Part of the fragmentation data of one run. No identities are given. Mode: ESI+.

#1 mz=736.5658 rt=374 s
strong (>30%): 736.5649
medium (5-30%): 534.5238 516.5119
weak (<5%): 734.2098 707.5281 707.0330 696.4623 535.5250 469.8093 294.2837

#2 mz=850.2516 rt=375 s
strong (>30%): 850.2529
medium (5-30%): 815.2174 445.1219 429.0891 371.1013 355.0706 341.0177
weak (<5%): 740.5688 739.5802 503.1049 297.0830 281.0512 266.9981 223.0646

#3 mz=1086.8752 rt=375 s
strong (>30%): 1086.8754 739.5739 717.5894
medium (5-30%): 740.5774 718.6006 680.4984 184.0729
weak (<5%): 556.5087

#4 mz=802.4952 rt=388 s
strong (>30%): 802.4969 715.4612
medium (5-30%): 532.2380 445.2032
weak (<5%): 579.5411 463.2049 223.9722

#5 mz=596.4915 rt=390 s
strong (>30%): 596.4914 579.4709 561.4493
medium (5-30%): 533.4529 318.1205 309.1712 291.1558 225.1120 207.1005
weak (<5%): 579.5306 533.4861 477.3903 421.3372 165.0900

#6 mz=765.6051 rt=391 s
strong (>30%): 580.5388 579.5356
medium (5-30%): 748.5477

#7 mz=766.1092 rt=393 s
strong (>30%): 581.5418 580.5380
medium (5-30%): 579.5331

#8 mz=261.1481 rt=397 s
strong (>30%): 244.1165 202.1340 201.0299 160.0070 158.9914 98.9738
medium (5-30%): 226.1904 201.0629 160.0393 159.0298 140.0014 99.9808 99.9733 98.9817

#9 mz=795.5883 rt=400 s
strong (>30%): 579.5350
medium (5-30%): 795.5880 778.5613

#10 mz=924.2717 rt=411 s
strong (>30%): 924.2748
medium (5-30%): 889.2464 445.1181 429.0883 371.1014 355.0703
weak (<5%): 889.2166 651.1423 519.1450 503.1112 415.0359 341.0204 297.0778 281.0539

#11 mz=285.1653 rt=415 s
strong (>30%): 285.1684
medium (5-30%): 173.0403 155.0320 142.0858
weak (<5%): 229.0891 201.1158 184.0988 138.0965 81.0712

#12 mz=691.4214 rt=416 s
strong (>30%): 691.4160 413.2656 301.1394

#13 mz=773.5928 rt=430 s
strong (>30%): 762.6037
medium (5-30%): 773.5899 763.6058 725.5105 601.5168 184.0725
weak (<5%): 579.5351

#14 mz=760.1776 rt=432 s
strong (>30%): 700.4633 574.5170
medium (5-30%): 552.5262 371.0936 355.0726 281.0493 209.0692
weak (<5%): 503.0845 281.0629 184.0696

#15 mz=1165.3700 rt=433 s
strong (>30%): 1165.3792 784.5809
medium (5-30%): 785.5822 612.5984 611.5963 574.5164
weak (<5%): 725.5266 725.4976 535.5348

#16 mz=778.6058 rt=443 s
strong (>30%): 778.6123 579.5342
medium (5-30%): 743.6235 720.5554
weak (<5%): 761.6356 725.6050 593.5483 491.3432 489.3279 473.3281 461.2928 237.0434 221.0481 59.0620

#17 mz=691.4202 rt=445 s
strong (>30%): 691.4186 413.2668 301.1413

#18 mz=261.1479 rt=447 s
strong (>30%): 141.0070 99.9805 98.9742
medium (5-30%): 244.1351 244.1163 202.0928 201.0718 201.0578 160.0357 160.0143 160.0026 159.0351 140.0050
weak (<5%): 85.0635

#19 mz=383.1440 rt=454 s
strong (>30%): 301.1397
medium (5-30%): 383.1431

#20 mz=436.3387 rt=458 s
strong (>30%): 436.3435 419.3120 377.1345 377.1168 149.0239
medium (5-30%): 419.3389 395.1038 391.2767 261.0372 167.0324 157.0835
weak (<5%): 261.0538 127.1429

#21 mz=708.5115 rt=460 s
strong (>30%): 708.5112
medium (5-30%): 663.4536 607.3912 551.3297 495.2642
weak (<5%): 706.2503 691.5138 691.4651 593.5161 439.2063

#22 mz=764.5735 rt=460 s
strong (>30%): 764.5698 579.5359
medium (5-30%): 663.4530 102.1281
weak (<5%): 607.3867 551.3281 495.2671

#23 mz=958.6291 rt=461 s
strong (>30%): 663.4542
medium (5-30%): 958.6324 680.4796 607.3903
weak (<5%): 551.3297

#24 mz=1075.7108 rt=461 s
strong (>30%): 1075.7144 685.4347
medium (5-30%): 413.2651
weak (<5%): 1041.2736

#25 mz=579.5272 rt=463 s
strong (>30%): 301.1413
medium (5-30%): 579.5333

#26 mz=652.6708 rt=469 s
strong (>30%): 652.6667
medium (5-30%): 88.1138
weak (<5%): 635.4465 635.3600 570.4235 565.5770 565.5450 374.3515 373.3268 310.3011 301.1387 281.2947 261.1001 177.1150

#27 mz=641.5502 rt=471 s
strong (>30%): 641.5418
medium (5-30%): 59.0613
weak (<5%): 455.8286

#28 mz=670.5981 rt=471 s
strong (>30%): 670.6021
medium (5-30%): 654.0380 653.4265 88.1123
weak (<5%): 635.5311 608.9219 425.3203

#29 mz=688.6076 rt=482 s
strong (>30%): 688.6087 653.5728
medium (5-30%): 671.5863 401.3271 393.2918 392.2912 391.2858 327.2901 149.0227
weak (<5%): 671.4047 579.5409 281.1671 280.1606 279.1606

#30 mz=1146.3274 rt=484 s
strong (>30%): 1146.3315
medium (5-30%): 1111.2858 445.1196 429.0889 371.1012 355.0703
weak (<5%): 1095.2587 577.1236 519.1404 503.1086 341.0185 297.0799 281.0509 221.0834

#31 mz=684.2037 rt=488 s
strong (>30%): 684.2047
medium (5-30%): 429.0898 355.0702 341.0173
weak (<5%): 682.0231 489.0557 475.0037 400.9855 295.1034 281.0514 266.9988 221.0837 207.0320 147.0648

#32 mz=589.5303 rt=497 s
strong (>30%): 589.5335
medium (5-30%): 59.0623
weak (<5%): 529.1605 413.2640 311.2572 311.1523 311.1078 221.1114

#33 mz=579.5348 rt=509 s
strong (>30%): 579.5350 301.1416

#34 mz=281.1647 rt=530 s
strong (>30%): 151.0281 150.0262 149.0229
medium (5-30%): 281.1653 207.0918 206.0891
weak (<5%): 205.0856 123.0344 122.0318 121.0283

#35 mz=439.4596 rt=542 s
strong (>30%): 439.4555 88.1121
medium (5-30%): 422.3666 398.3079 379.1357 352.3561
weak (<5%): 421.2308 379.1092 376.9139 361.8401 319.1980 218.0515 102.1295 89.1127

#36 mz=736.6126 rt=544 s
strong (>30%): 736.6123 701.5776
medium (5-30%): 719.5897 719.5198 683.5629 449.2952 431.2831 178.9997
weak (<5%): 718.6010 611.2611 579.5350 433.2641 413.2692 194.9967

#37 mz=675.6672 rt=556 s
strong (>30%): 640.6279 360.3518
medium (5-30%): 675.6654 658.6389

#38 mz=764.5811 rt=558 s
strong (>30%): 702.6043 682.6285 579.5362
medium (5-30%): 704.6129 681.6269 343.2607
weak (<5%): 680.6335 679.6235

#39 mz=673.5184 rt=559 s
strong (>30%): 638.6129
medium (5-30%): 358.3412
weak (<5%): 656.6238

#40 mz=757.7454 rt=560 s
strong (>30%): 757.7491 697.5858 337.2409
medium (5-30%): 755.2003 338.2453 100.1124
weak (<5%): 696.5955 679.6190 637.5421 398.2964

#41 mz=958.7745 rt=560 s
strong (>30%): 680.6221
medium (5-30%): 958.7751 301.1417

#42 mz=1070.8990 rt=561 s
strong (>30%): 1070.9023 680.6218 413.2666

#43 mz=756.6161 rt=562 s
strong (>30%): 756.6077
medium (5-30%): 696.5871 337.2415
weak (<5%): 715.4614 636.5372 416.3078 397.2961 355.2542

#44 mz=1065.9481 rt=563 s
strong (>30%): 1065.9410 675.6639 640.6271 391.2846
medium (5-30%): 149.0238
weak (<5%): 680.6331 658.6378 408.3061 392.2865 360.3491 279.1597 261.1488 167.0350

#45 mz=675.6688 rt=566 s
strong (>30%): 640.6281
medium (5-30%): 675.6659 360.3521
weak (<5%): 658.6355

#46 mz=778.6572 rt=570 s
strong (>30%): 778.6588 743.6224
medium (5-30%): 761.6343 725.6099 473.3316 461.2940 221.0471
weak (<5%): 760.6490 731.5942 713.5783 579.5366 491.3384 489.3255 237.0422

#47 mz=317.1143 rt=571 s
strong (>30%): 317.1157
medium (5-30%): 256.9675 128.9530
weak (<5%): 299.2219 274.9872 258.2668 257.0038 254.9771 210.9945 98.9764

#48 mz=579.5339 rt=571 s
strong (>30%): 301.1409
medium (5-30%): 579.5338

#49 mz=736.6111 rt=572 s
strong (>30%): 736.6119 701.5751
medium (5-30%): 719.6014 719.5724 683.5701 449.2938 431.2849 179.0021
weak (<5%): 718.6035 611.2479 579.5314 433.2677 413.2659

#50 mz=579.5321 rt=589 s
strong (>30%): 301.1416
medium (5-30%): 579.5359

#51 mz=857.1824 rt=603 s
strong (>30%): 857.1848
medium (5-30%): 797.4677
weak (<5%): 822.6063 797.3860 792.5570 791.5485 774.5411 762.5090 761.5063 721.4836 552.7925

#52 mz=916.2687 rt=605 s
strong (>30%): 916.2670 371.1022
medium (5-30%): 881.5612 851.5195 821.4779 445.1227 430.0919 429.0870 373.1027 372.1035 356.0688 355.0713 341.0211 281.0505

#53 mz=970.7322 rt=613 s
strong (>30%): 970.7276 935.6891 905.6406 845.5472
medium (5-30%): 893.6117 887.6276 875.5938 863.5558 791.5583 761.5055 621.2961 593.2621
weak (<5%): 821.6046 773.5411

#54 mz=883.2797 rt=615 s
strong (>30%): 883.2802
medium (5-30%): 612.8874 611.8805 610.8748 580.8283 579.8234 578.8182
weak (<5%): 880.4570 613.8928 609.8654 582.8398 581.8354 577.8116

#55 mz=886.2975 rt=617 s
strong (>30%): 886.2971 581.8367
medium (5-30%): 613.8929
weak (<5%): 614.8936 612.8865 582.8387 580.8299

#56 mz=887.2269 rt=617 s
strong (>30%): 614.8935 582.8386 581.8333
medium (5-30%): 613.8929 583.8454
weak (<5%): 615.9103 612.8880 580.8307

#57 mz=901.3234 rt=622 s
strong (>30%): 901.3203 596.8582
medium (5-30%): 613.8926 612.8865 597.8644
weak (<5%): 611.8827 598.8675 595.8524

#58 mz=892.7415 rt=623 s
strong (>30%): 892.7426 857.7060 827.6611
medium (5-30%): 875.7197 845.6759 815.6346 575.3806 323.0977
weak (<5%): 799.6254 591.3736

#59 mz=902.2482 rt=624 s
strong (>30%): 613.8925 597.8640
medium (5-30%): 598.8660 596.8568
weak (<5%): 614.8981 612.8846

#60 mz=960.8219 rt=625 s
strong (>30%): 960.8278
medium (5-30%): 943.8018 925.7896
weak (<5%): 942.7817 907.7561 901.4619 901.4293 900.7604 858.7109 828.6900 691.5224 673.5064

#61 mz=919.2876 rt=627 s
strong (>30%): 614.8950 613.8912
medium (5-30%): 615.9029 612.8881
weak (<5%): 916.4205

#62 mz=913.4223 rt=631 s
strong (>30%): 612.8876 611.8803 610.8745 609.8686 608.8612
medium (5-30%): 613.8928 607.8560
weak (<5%): 910.4099 614.8967

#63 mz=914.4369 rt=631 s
strong (>30%): 613.8941 612.8873 611.8804 610.8749 609.8682
medium (5-30%): 614.8958 608.8632
weak (<5%): 911.4050

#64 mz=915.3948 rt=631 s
strong (>30%): 613.8928 612.8853 611.8793 610.8733
medium (5-30%): 614.8959 609.8694
weak (<5%): 912.4167

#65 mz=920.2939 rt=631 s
strong (>30%): 615.8992 614.8966 613.8929
medium (5-30%): 616.9050
weak (<5%): 917.4010 612.8891

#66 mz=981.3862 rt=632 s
strong (>30%): 981.3829 923.3087
medium (5-30%): 922.3036 921.2853 88.1123
weak (<5%): 978.1560

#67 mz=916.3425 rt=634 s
strong (>30%): 916.3408 612.8869 611.8801
medium (5-30%): 613.8926 610.8745
weak (<5%): 913.4189 614.8949

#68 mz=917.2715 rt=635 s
strong (>30%): 613.8937 612.8868
medium (5-30%): 614.8961 611.8807
weak (<5%): 914.4231

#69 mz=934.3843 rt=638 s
strong (>30%): 934.3828 629.9211
medium (5-30%): 613.8923
weak (<5%): 630.9258 628.9149 614.8957 612.8869

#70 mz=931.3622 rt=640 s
strong (>30%): 931.3629
medium (5-30%): 628.9096 627.9074 626.8987
weak (<5%): 830.7360 829.7300 629.9211 625.9061 613.8823 612.8916 611.9031 611.8867 611.8627 610.8794

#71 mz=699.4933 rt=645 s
strong (>30%): 699.4937
medium (5-30%): 601.5182 579.5356
weak (<5%): 120.9650

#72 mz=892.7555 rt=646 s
strong (>30%): 892.7437 857.7087 827.6612
medium (5-30%): 875.7178 845.6724 815.6307 575.3792 323.0966
weak (<5%): 603.4125 591.3762

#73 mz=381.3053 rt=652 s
strong (>30%): 103.1310 102.1278
weak (<5%): 280.1593 149.0210 60.0830

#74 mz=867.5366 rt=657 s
strong (>30%): 580.5383 579.5344
medium (5-30%): 582.1190
weak (<5%): 865.0542 582.4825 578.6940 254.2565 253.2528

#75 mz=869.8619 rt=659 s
strong (>30%): 582.5457 581.5431 580.5400
medium (5-30%): 579.5359

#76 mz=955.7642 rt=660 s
strong (>30%): 873.7817
medium (5-30%): 911.7676 872.7774 619.5262 315.2261
weak (<5%): 871.7701 641.5095

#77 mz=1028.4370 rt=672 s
strong (>30%): 1028.4333 635.9398 634.9344
medium (5-30%): 761.0176 760.0161
weak (<5%): 998.7887 636.9345 633.9410

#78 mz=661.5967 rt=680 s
strong (>30%): 661.5897 301.1415
medium (5-30%): 383.1442
weak (<5%): 579.2941 557.8363 369.3523 293.2470

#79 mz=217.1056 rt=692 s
strong (>30%): 217.1042 158.0116 98.9753
medium (5-30%): 175.9839 115.9629
weak (<5%): 180.9765 173.0799 157.9713 155.0677 135.0029 133.9734 116.1431 97.9917 54.9876

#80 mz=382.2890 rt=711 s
strong (>30%): 301.1400 103.1309 102.1277
medium (5-30%): 104.1338
weak (<5%): 347.2349 321.9192 300.2291 281.1703 150.0236 149.0221 104.0704 88.1133 60.0834 59.0634

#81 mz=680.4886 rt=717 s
strong (>30%): 680.4881 663.4520
medium (5-30%): 607.3914 551.3289 495.2664
weak (<5%): 565.5193 439.2064

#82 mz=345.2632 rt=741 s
strong (>30%): 328.0819 285.1658 262.9808
medium (5-30%): 329.0019 328.2081 328.0179 327.2431 309.2430 304.1499 229.1033 181.0137 180.9762 104.9916 98.9837

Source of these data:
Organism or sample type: Mus musculus
Study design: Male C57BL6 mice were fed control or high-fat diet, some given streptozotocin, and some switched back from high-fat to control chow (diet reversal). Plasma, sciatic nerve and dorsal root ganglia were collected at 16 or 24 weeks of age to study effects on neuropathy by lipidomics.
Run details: material: lipid standards; run type: standard; strain: C57BL/6
Title: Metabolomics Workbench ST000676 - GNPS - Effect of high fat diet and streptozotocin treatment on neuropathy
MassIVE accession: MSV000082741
